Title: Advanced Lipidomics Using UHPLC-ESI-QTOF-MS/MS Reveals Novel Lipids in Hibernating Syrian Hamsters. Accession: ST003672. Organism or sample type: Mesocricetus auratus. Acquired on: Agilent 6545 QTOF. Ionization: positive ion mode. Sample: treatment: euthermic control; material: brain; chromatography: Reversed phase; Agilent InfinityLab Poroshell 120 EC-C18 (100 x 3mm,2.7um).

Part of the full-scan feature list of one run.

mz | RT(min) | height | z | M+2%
355.368 | 8.97 | 6.0e2 | - | -
345.232 | 8.97 | 5.8e2 | - | -
730.538 | 8.99 | 1.9e3 | - | -
723.512 | 8.99 | 1.8e3 | - | -
956.439 | 8.99 | 1.6e3 | 1 | -
810.526 | 8.99 | 6.5e2 | - | -
853.471 | 8.99 | 5.7e2 | 1 | -
754.538 | 9.01 | 3.7e3 | 1 | -
605.548 | 9.01 | 1.4e3 | - | -
419.275 | 9.01 | 6.9e2 | - | -
742.576 | 9.02 | 1.1e3 | - | -
122.055 | 9.02 | 7.3e2 | - | -
745.495 | 9.02 | 6.2e2 | - | -
758.576 | 9.04 | 2.1e3 | - | -
807.598 | 9.04 | 9.6e2 | - | -
400.344 | 9.04 | 7.6e2 | - | -
400.292 | 9.04 | 7.3e2 | - | -
273.184 | 9.04 | 5.6e2 | - | -
152.144 | 9.04 | 5.4e2 | - | -
826.643 | 9.06 | 3.3e3 | 1 | -
639.614 | 9.06 | 2.1e3 | 1 | -
774.586 | 9.06 | 8.6e2 | - | -
752.602 | 9.06 | 5.8e2 | - | -
821.525 | 9.06 | 5.3e2 | - | -
795.576 | 9.07 | 2.3e3 | - | -
861.584 | 9.07 | 2.1e3 | 1 | -
775.562 | 9.07 | 2.0e3 | - | -
941.535 | 9.07 | 1.3e3 | 1 | -
830.637 | 9.07 | 1.2e3 | 1 | -
917.592 | 9.07 | 9.3e2 | 1 | -
228.178 | 9.07 | 7.4e2 | - | -
606.552 | 9.07 | 6.8e2 | - | -
873.548 | 9.07 | 6.8e2 | - | -
860.589 | 9.07 | 6.0e2 | - | -
847.562 | 9.07 | 5.8e2 | - | -
811.545 | 9.09 | 1.3e3 | - | -
850.607 | 9.09 | 1.0e3 | - | -
857.571 | 9.09 | 1.0e3 | 1 | -
178.128 | 9.09 | 9.3e2 | - | -
933.587 | 9.09 | 9.2e2 | - | -
703.537 | 9.09 | 7.0e2 | - | -
791.540 | 9.09 | 5.7e2 | - | -
806.567 | 9.11 | 1.9e3 | 1 | -
997.874 | 9.11 | 8.2e2 | 1 | -
899.546 | 9.11 | 6.2e2 | - | -
815.545 | 9.12 | 1.1e3 | - | -
1462.203 | 9.12 | 6.8e2 | 1 | -
433.284 | 9.12 | 6.0e2 | - | -
937.552 | 9.12 | 5.5e2 | - | -
755.071 | 9.14 | 4.1e3 | 1 | -
851.648 | 9.14 | 1.1e3 | - | -
854.531 | 9.14 | 9.1e2 | - | -
849.044 | 9.14 | 9.1e2 | 2 | -
581.561 | 9.14 | 5.9e2 | - | -
1465.167 | 9.16 | 4.4e3 | 1 | 44
902.514 | 9.16 | 2.2e3 | - | -
1487.131 | 9.16 | 2.2e3 | 1 | -
1481.140 | 9.16 | 1.1e3 | 1 | 52
850.530 | 9.16 | 9.0e2 | 2 | -
1503.103 | 9.16 | 7.2e2 | - | -
1526.109 | 9.16 | 7.1e2 | - | -
923.528 | 9.16 | 5.6e2 | - | -
1490.112 | 9.17 | 3.9e3 | 1 | 45
920.557 | 9.17 | 1.2e3 | 1 | -
936.552 | 9.17 | 9.4e2 | - | -
601.327 | 9.17 | 8.2e2 | - | -
746.062 | 9.17 | 6.9e2 | - | -
780.553 | 9.17 | 6.5e2 | - | -
857.505 | 9.17 | 6.2e2 | - | -
1528.068 | 9.19 | 3.3e3 | 1 | 54
863.554 | 9.19 | 2.1e3 | - | -
1566.021 | 9.19 | 7.9e2 | - | -
958.516 | 9.19 | 7.2e2 | - | -
1142.313 | 9.19 | 6.7e2 | 2 | -
1506.086 | 9.21 | 3.2e3 | 1 | 58
814.513 | 9.21 | 2.8e3 | 1 | 43
852.657 | 9.21 | 2.2e3 | 1 | -
788.497 | 9.21 | 1.7e3 | 1 | -
903.519 | 9.21 | 1.2e3 | 1 | -
1544.041 | 9.21 | 9.9e2 | 1 | 82
880.519 | 9.21 | 7.4e2 | 1 | -
974.509 | 9.21 | 7.0e2 | - | -
817.590 | 9.21 | 5.8e2 | - | -
944.499 | 9.22 | 1.5e3 | 1 | -
1545.162 | 9.22 | 1.1e3 | 1 | -
848.556 | 9.22 | 9.5e2 | - | -
798.601 | 9.22 | 7.2e2 | - | -
1161.288 | 9.22 | 7.2e2 | 2 | -
178.132 | 9.22 | 6.9e2 | - | -
1527.152 | 9.22 | 5.3e2 | - | -
1500.077 | 9.24 | 3.5e3 | 1 | 49
828.666 | 9.24 | 2.5e3 | 1 | -
982.455 | 9.24 | 1.8e3 | 1 | -
892.512 | 9.24 | 1.2e3 | 1 | -
1522.059 | 9.24 | 1.1e3 | 1 | -
879.491 | 9.24 | 9.6e2 | - | -
869.506 | 9.24 | 8.4e2 | 2 | -
1567.027 | 9.24 | 8.4e2 | - | -
742.599 | 9.24 | 6.6e2 | - | -
914.583 | 9.24 | 5.9e2 | - | -
